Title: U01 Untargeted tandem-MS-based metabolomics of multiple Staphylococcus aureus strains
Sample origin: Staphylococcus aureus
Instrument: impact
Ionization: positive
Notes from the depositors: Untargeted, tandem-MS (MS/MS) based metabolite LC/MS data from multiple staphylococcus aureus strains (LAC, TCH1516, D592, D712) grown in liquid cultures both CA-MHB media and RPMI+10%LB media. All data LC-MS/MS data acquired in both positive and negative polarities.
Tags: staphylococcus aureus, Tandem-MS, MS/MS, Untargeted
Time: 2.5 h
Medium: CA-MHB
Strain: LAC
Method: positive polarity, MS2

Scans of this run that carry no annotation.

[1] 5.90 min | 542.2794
strong (>30%): 475.2170 447.2234 365.2165 337.2213 312.1573 284.1589 245.1265 233.1354 229.1538 217.1326 213.0848 187.1051 183.1472 155.0808 136.0741
medium (5-30%): 367.1583 313.1579 261.1286

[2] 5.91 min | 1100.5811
strong (>30%): 1084.5623 1083.5594
medium (5-30%): 1085.5701 583.3321 365.2161 344.1811 337.2212 245.1140 227.1027
weak (<5%): 1056.5706 1055.5632 926.5087 839.4225 719.3359 676.3725 609.3480 594.3215 229.1532

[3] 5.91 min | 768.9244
strong (>30%): 584.3231 583.3237 455.2662 344.1801 342.1798 245.1158 229.1535 211.1423
medium (5-30%): 682.3925 472.2904 427.2704 326.1691 228.1327 227.1047 215.1380 200.1358 197.1274 120.0779

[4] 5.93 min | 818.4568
strong (>30%): 583.3174 344.1768 229.1519 227.0995
medium (5-30%): 711.4203 710.4188 611.3510 584.3216 455.2593 409.2754 310.2095 247.1262 245.1186 229.1178 217.1277 211.1433 199.1031 183.1476

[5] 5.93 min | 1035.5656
strong (>30%): 827.4279 583.3146 245.1100
medium (5-30%): 1033.6079 1032.5934 933.5306 926.4956 848.4636 828.4272 639.3514 638.3453 584.3283 537.2980 455.2590 409.2415 344.1777 308.1944 246.1139

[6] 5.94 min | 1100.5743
strong (>30%): 1084.5488 1083.5452
medium (5-30%): 1085.5592 926.4816 839.4245 719.3350 609.3345 583.3182 577.3008 365.2153 344.1790
weak (<5%): 1056.5580 1055.5497 610.3369 594.3223 245.1114 244.1297 227.0999

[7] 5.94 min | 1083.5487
strong (>30%): 1083.5610 344.1783
medium (5-30%): 1032.6064 927.4979 926.5015 848.4553 839.4325 638.3459 609.3314 584.3181 583.3188 454.2284 409.2371 365.2135 345.1807 337.2179 227.0969 199.1062

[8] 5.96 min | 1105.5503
strong (>30%): 1086.5513 1085.5447 1084.5385 926.4934 344.1755
medium (5-30%): 1103.5621 991.0349 990.5441 638.3414 610.3311 583.3191 455.2608 409.2440 365.2103 345.1797 245.1082 229.1168 227.0985

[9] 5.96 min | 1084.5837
strong (>30%): 583.3199 365.2128 344.1784 227.0997
medium (5-30%): 1032.6199 927.4984 926.4888 848.4515 839.4187 719.3339 638.3453 609.3323 584.3198 577.3004 472.2298 409.2437 342.1801 337.2245

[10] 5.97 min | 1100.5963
strong (>30%): 1084.5483 1083.5430
medium (5-30%): 1085.5520 1055.5486 839.4287 719.3365 609.3340 577.2944 365.2145 344.1758 337.2144
weak (<5%): 1084.3833 1065.5366 926.4951 610.3477 583.3267 475.2117 229.1509

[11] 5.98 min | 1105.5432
strong (>30%): 1105.5358
medium (5-30%): 1085.6460 1085.5531 1084.5586 344.1806
weak (<5%): 1103.5883 1094.4785 1087.5444 1086.5581 926.4998 609.3406 537.3084 440.2715 326.1726 245.1126 244.1331 230.1238 229.1592

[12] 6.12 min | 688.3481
strong (>30%): 363.1425 335.1478 211.1419 183.1460
medium (5-30%): 461.1921 460.1942 364.1436 336.1499 327.2059 326.2052 268.0689 229.1520 212.1468 184.1484 116.0671
weak (<5%): 573.2807 437.1888 250.0623

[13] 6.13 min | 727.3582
strong (>30%): 437.1919 402.1573 374.1621 211.1433 183.1501
medium (5-30%): 499.2000 438.1992 437.1329 403.1554 402.2285 375.1609 375.1089 374.0869 326.2075 313.1455 312.1343 229.1556 212.1459

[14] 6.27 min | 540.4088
strong (>30%): 282.2762
medium (5-30%): 299.2843 283.2794 281.2949
weak (<5%): 537.5318 505.2304 342.2103 337.2462 310.3067 299.3393 299.3123 280.1479 226.0383 204.0460 176.0587 167.1455 157.1181 95.0863

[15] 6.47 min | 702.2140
strong (>30%): 356.0725 355.0714 299.0594 285.0067 223.0612
medium (5-30%): 429.0764 371.1089 360.0316 359.0235 357.0687 343.0159 341.0208 297.0887 281.0486 266.9973 225.0417 224.0602 167.0499

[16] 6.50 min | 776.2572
strong (>30%): 371.0931 359.0372 355.0836 299.0672 223.0721
medium (5-30%): 429.0954 373.1049 372.1015 371.1205 357.0804 356.0835 341.0211 297.1017 285.0250 285.0029 281.0543 267.0008 225.0545

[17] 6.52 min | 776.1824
strong (>30%): 371.1090 355.0789 299.0696
medium (5-30%): 430.1011 429.1002 415.0511 372.1136 359.0363 357.0815 356.0810 341.0223 300.0725 297.0921 285.0164 281.0571 225.0474 223.0688 167.0532

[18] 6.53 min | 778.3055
strong (>30%): 371.1084 359.0351 356.0806 355.0803 299.0681 223.0700
medium (5-30%): 430.0999 429.1005 373.1123 372.1166 360.0379 358.0818 357.0786 341.0258 285.0173 281.0607 267.0074 225.0476

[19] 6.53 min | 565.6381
strong (>30%): 310.3196 282.2870
medium (5-30%): 327.3444 311.3217 309.3370 299.3096 284.2882 283.2923 281.3051
weak (<5%): 381.1590 328.3474 312.3256 310.2755 300.3150 282.3502 282.2400 281.2680 82.9474

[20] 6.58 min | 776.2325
strong (>30%): 371.1001 355.0694 299.0620 223.0642
medium (5-30%): 429.0836 372.0994 361.0205 359.0274 356.0632 341.0212 300.0590 297.0811 286.0092 285.0138 281.0503 225.0364 224.0637 167.0505

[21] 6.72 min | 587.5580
strong (>30%): 587.5498
medium (5-30%): 227.1234
weak (<5%): 585.5372 558.0161 519.2539 351.9534 171.0833 142.1040 123.1141 115.1078

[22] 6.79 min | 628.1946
strong (>30%): 355.0699 299.0610 285.0082 223.0622
medium (5-30%): 429.0885 371.0999 359.0270 357.0649 356.0704 341.0182 300.0619 297.0807 286.0076 281.0501 266.9996 226.0438 225.0422 224.0627

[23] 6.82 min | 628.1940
strong (>30%): 356.0684 355.0687 299.0605 285.0074 225.0409 223.0625
medium (5-30%): 429.0846 373.0847 371.1004 359.0248 357.0664 341.0158 300.0612 297.0808 286.0090 281.0489 266.9984 207.0307

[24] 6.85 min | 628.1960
strong (>30%): 371.0963 359.0266 356.0677 355.0699 299.0616 285.0081 225.0420 223.0622
medium (5-30%): 357.0658 341.0126 300.0590 297.0849 286.0095 281.0499 266.9972 224.0590 207.0317 149.0427

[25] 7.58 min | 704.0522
strong (>30%): 644.0065
medium (5-30%): 685.9719 646.0391 645.0176 535.8669 534.9380 513.9882 396.0053 323.8079 313.8035 248.9797 84.0798
weak (<5%): 597.9877 587.7653 496.7695 455.0199 318.9356

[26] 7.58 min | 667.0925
strong (>30%): 622.0349
medium (5-30%): 623.0536 623.0070 621.9260 539.9999
weak (<5%): 624.0353 622.9487 622.9158 622.2523 558.0427 540.0620 539.9377 478.0896 477.9978 475.8838 264.1293 240.1340 125.9899

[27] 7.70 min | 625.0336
strong (>30%): 622.0741 622.0302
medium (5-30%): 623.0280 558.0165 540.0079 539.9371 477.9931 475.9923 393.9694
weak (<5%): 541.0049 477.9350 476.0652 455.9854 415.9734 413.9799 351.9560 331.9561 289.9395

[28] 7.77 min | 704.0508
strong (>30%): 644.0090
medium (5-30%): 645.0214 644.1072 643.9358 637.9742 622.0166 602.0236 553.0690 453.9477 396.0246 394.0202 378.8190 338.8739 208.9286 195.1109 167.0327 120.0771

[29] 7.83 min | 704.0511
strong (>30%): 644.0070
medium (5-30%): 645.0134 602.0213
weak (<5%): 697.9885 606.8204 523.9146 446.8288 251.1121 203.9944 183.1053 128.9514

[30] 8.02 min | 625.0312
strong (>30%): 623.0330 622.0303
medium (5-30%): 558.0161 540.0059 477.9891
weak (<5%): 541.0080 478.9904 475.9928 455.9855 415.9771 413.9751 393.9716 353.9538 352.9435 351.9600 331.9546 291.9412 289.9434

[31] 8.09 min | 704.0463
strong (>30%): 644.0094
medium (5-30%): 685.9844 645.0165 643.9338 602.0313 84.0806
weak (<5%): 644.1331 638.0444 619.2073 567.0448 537.9727 515.0157 345.8240 316.9332 84.9598

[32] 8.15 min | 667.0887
strong (>30%): 622.0330
medium (5-30%): 623.0412 621.9550
weak (<5%): 624.0253 622.9294 622.1274 621.6412 582.1085 540.0428 540.0080 478.0025 475.9615 375.9170 353.9478 333.9789 318.8699 285.1513 167.9976

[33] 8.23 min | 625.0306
strong (>30%): 622.0266
medium (5-30%): 623.0297 540.0045
weak (<5%): 558.0165 541.0063 478.9906 477.9876 475.9930 457.9809 455.9870 415.9696 413.9761 393.9710 351.9581 331.9519

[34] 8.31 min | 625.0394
strong (>30%): 622.0290
medium (5-30%): 623.0316 540.0053
weak (<5%): 558.0142 541.0085 478.9919 477.9886 475.9929 455.9860 415.9731 413.9746 393.9677 351.9573 331.9485

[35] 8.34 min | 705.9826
strong (>30%): 644.0120
medium (5-30%): 705.9835 685.9745 645.0084 643.8726 603.0042 602.0298
weak (<5%): 689.9675 622.0452 538.7659 492.2000 437.9733 430.9007 400.8293 316.8680

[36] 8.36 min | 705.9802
strong (>30%): 644.0139
medium (5-30%): 685.9796 651.6542 645.0187 622.0231 603.0400 602.0261 601.9799 526.9566 455.9868 427.6989 413.9661 267.1042 151.0388

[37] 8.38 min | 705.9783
strong (>30%): 705.9757 644.0107
medium (5-30%): 690.0317 645.0080 622.0375 602.0103 84.9585 81.9177
weak (<5%): 685.9694 644.9083 558.0215 514.8638 449.2390 374.8524 244.0568 187.0359

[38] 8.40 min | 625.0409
strong (>30%): 622.0329
medium (5-30%): 623.0363 540.0110 477.9920
weak (<5%): 558.0190 541.0151 478.9985 476.0025 455.9913 415.9792 413.9828 393.9742 351.9628 331.9584 289.9511

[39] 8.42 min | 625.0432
strong (>30%): 622.0272
medium (5-30%): 623.0301 540.0045 477.9879
weak (<5%): 559.0147 558.0132 541.0055 478.9888 475.9930 455.9858 415.9723 413.9766 393.9667 331.9517

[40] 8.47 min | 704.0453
strong (>30%): 644.0103
medium (5-30%): 645.0142 624.0022 623.0435 622.0234 602.0193 518.1888 486.7957 460.8414 454.0785 433.9202
weak (<5%): 645.9983 429.9834 83.9527

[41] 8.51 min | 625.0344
strong (>30%): 622.0275
medium (5-30%): 623.0313 540.0053
weak (<5%): 558.0165 541.0073 477.9880 475.9925 455.9846 415.9680 413.9771 393.9706 351.9588 331.9523 289.9408

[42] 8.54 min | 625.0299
strong (>30%): 622.0278
medium (5-30%): 623.0309 540.0051
weak (<5%): 558.0145 541.0086 477.9884 475.9924 455.9861 415.9688 413.9753 393.9697 351.9601 331.9493 289.9439

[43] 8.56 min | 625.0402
strong (>30%): 622.0282
medium (5-30%): 623.0309 540.0048
weak (<5%): 558.0174 541.0093 478.9859 477.9882 475.9948 457.9843 455.9862 415.9721 413.9764 393.9693 351.9589 331.9523 289.9398

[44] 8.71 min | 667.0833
strong (>30%): 622.0321
medium (5-30%): 623.0598 623.0211 621.9591
weak (<5%): 626.7519 624.0443 622.1725 559.0497 558.0660 558.0213 540.0146 539.9374 416.9281 415.9746 371.9506 316.1622 268.9765 190.0185

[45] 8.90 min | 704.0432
strong (>30%): 644.0110
medium (5-30%): 685.9897 645.0118 602.0149 552.8644
weak (<5%): 679.9780 583.0122 582.9476 582.0065 474.0540 372.8683 334.9043 302.0499 271.0587 223.1332 152.0612

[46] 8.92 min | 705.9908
strong (>30%): 705.9835 644.0096
medium (5-30%): 685.9835 646.0177 645.0179 622.0257 602.0980 602.0220 582.0206 442.9378 313.1032 291.9634 84.0713
weak (<5%): 690.0107 496.8654 410.7875

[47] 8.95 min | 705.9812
strong (>30%): 644.0136
medium (5-30%): 705.9905 685.9841 648.5721 646.0206 645.0217 622.0228 602.0165 411.8302
weak (<5%): 552.8359 548.9108 537.9252 507.0485 372.7750

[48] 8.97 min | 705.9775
strong (>30%): 644.0099
medium (5-30%): 705.9847 645.0168 602.0255 601.9933 450.6517 320.7531 285.9615 270.0113 240.1057
weak (<5%): 698.3793 513.8016 304.0976
